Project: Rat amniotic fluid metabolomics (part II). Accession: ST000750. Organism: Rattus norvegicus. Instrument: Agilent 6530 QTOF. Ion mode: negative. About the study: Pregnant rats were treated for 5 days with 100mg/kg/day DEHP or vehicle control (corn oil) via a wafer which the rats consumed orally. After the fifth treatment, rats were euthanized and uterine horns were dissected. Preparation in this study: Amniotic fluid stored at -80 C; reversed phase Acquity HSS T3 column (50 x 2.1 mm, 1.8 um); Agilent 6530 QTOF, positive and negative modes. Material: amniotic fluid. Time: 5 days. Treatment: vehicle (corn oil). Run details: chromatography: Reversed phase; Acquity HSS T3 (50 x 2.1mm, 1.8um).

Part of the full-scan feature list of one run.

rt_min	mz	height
22.85	230.870	8.4e2
22.86	521.166	2.8e3
22.86	443.155	2.2e3
22.86	589.153	1.7e3
22.86	479.084	1.2e3
22.86	527.183	1.1e3
22.86	481.079	1.0e3
22.86	407.172	1.0e3
22.86	511.139	1.0e3
22.86	226.979	8.5e2
22.87	471.151	2.8e3
22.87	583.138	1.4e3
22.87	483.307	8.9e2
22.87	316.947	8.3e2
22.88	373.237	1.6e3
22.88	651.132	8.9e2
22.88	473.247	8.1e2
22.89	943.511	8.9e2
22.89	405.299	8.6e2
22.90	267.232	2.7e3
22.90	664.437	2.1e3
22.90	621.436	1.3e3
22.90	463.292	1.1e3
22.90	464.186	9.2e2
22.90	503.180	8.7e2
22.90	447.346	8.6e2
22.90	690.451	3.3e3
22.90	401.170	2.2e3
22.90	715.444	1.9e3
22.90	468.183	1.9e3
22.90	435.183	1.9e3
22.90	613.520	1.5e3
22.90	497.165	1.4e3
22.90	423.151	1.4e3
22.90	689.429	1.2e3
22.90	640.418	8.5e2
22.91	585.485	3.5e3
22.91	411.119	3.1e3
22.91	547.180	2.8e3
22.91	657.400	1.9e3
